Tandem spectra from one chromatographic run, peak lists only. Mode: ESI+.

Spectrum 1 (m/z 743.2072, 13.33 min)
244.1555 (202)
357.2043 (169)
372.2333 (161)
381.2347 (174)
467.2871 (186)
493.6664 (161)
496.3041 (194)
505.3068 (194)
554.3416 (316)
641.8923 (209)
679.4229 (167)
694.9161 (151)
698.8140 (211)
699.9390 (165)
706.4439 (155)
727.0340 (174)
739.1981 (157)
739.4731 (190)
739.7073 (213)
739.8522 (167)
740.1964 (231)
743.2103 (1000)

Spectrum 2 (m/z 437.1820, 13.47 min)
62.0758 (105)
90.9733 (244)
116.1049 (104)
162.9888 (100)
174.0321 (102)
186.2178 (116)
218.0657 (96)
245.1023 (96)
259.1185 (107)
299.1501 (104)
301.0456 (102)
301.1836 (114)
303.1347 (104)
303.1586 (96)
325.2174 (107)
329.9627 (96)
339.0849 (109)
370.1979 (109)
389.2278 (95)
435.2463 (158)
435.4163 (111)
437.1776 (1000)

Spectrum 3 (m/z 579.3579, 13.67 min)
107.9717 (72)
146.9399 (83)
158.9650 (87)
183.0219 (77)
195.0105 (90)
221.0143 (84)
243.1183 (75)
254.0210 (83)
261.0752 (81)
271.1211 (78)
276.9888 (71)
283.1568 (71)
308.9655 (78)
327.1980 (86)
328.2397 (86)
374.2370 (72)
377.1453 (90)
379.3455 (74)
462.1185 (83)
493.1921 (90)
511.0049 (77)
579.3583 (1000)

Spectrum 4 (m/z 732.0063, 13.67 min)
146.1001 (192)
173.1042 (211)
175.1352 (419)
341.2144 (189)
342.2265 (205)
377.9297 (235)
389.2399 (265)
400.2672 (192)
466.8312 (200)
469.3172 (195)
475.0538 (205)
513.3669 (232)
525.8525 (324)
527.0166 (227)
583.4045 (214)
621.9124 (184)
717.4720 (184)
717.7510 (192)
721.4926 (197)
728.8427 (184)
729.2444 (289)
732.0045 (1000)

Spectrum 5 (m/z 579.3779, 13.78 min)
90.9775 (116)
143.1207 (177)
175.0055 (114)
199.0651 (119)
233.0826 (119)
243.0943 (136)
243.2307 (196)
247.0466 (136)
248.0976 (123)
255.0692 (134)
257.1467 (121)
280.0524 (131)
327.2448 (196)
328.2484 (220)
341.1507 (125)
341.2278 (142)
377.1834 (144)
423.0619 (129)
447.3330 (166)
513.1928 (129)
577.8529 (116)
579.3751 (1000)

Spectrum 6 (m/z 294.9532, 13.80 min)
90.9820 (140)
99.0514 (148)
115.9684 (1000)
115.9914 (130)
116.9688 (108)
117.9650 (640)
117.9822 (238)
131.0918 (154)
133.9788 (492)
135.9355 (124)
135.9730 (108)
137.1395 (130)
158.9650 (215)
167.9646 (110)
204.0984 (134)
211.9545 (171)
213.9533 (112)
229.9659 (246)
231.9639 (126)
276.1251 (134)
281.1791 (132)
293.1989 (130)

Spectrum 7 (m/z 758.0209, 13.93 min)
155.1033 (191)
165.0829 (214)
244.1572 (196)
247.8332 (221)
325.2295 (176)
377.9265 (178)
389.2545 (219)
409.2698 (246)
438.7929 (181)
467.3370 (183)
493.6501 (178)
524.3554 (188)
576.7267 (181)
641.4429 (249)
670.9647 (236)
716.2831 (191)
721.4977 (191)
723.5051 (209)
732.6885 (214)
755.0029 (186)
756.5182 (204)
758.0267 (1000)

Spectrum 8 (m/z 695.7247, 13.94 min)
313.1942 (272)
352.2271 (173)
377.2566 (173)
380.2515 (176)
380.7513 (259)
389.2583 (214)
409.2712 (234)
416.2763 (182)
438.3001 (169)
446.6508 (182)
474.3076 (173)
496.3214 (198)
526.3585 (194)
583.3820 (173)
604.4066 (176)
611.4106 (173)
627.4171 (216)
640.0318 (180)
642.4380 (214)
673.6863 (176)
692.9128 (196)
695.7262 (1000)

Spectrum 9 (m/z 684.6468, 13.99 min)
217.1032 (893)
247.8123 (706)
313.6621 (946)
342.6899 (723)
377.2050 (768)
380.2102 (741)
397.2256 (777)
417.7164 (732)
446.2350 (821)
447.2407 (794)
467.7681 (848)
475.2450 (866)
481.6959 (1000)
496.3370 (714)
525.2977 (839)
525.7941 (893)
587.0737 (723)
643.3052 (706)
653.3522 (768)
666.1188 (723)
681.1454 (706)
682.3787 (794)

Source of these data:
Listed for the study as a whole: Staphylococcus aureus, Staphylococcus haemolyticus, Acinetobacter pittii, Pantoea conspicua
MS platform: maXis
Extract: 50% methanol
Material: bacterial isolate extract
Method: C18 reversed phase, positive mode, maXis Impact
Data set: Metabolome vs Metagenome Project
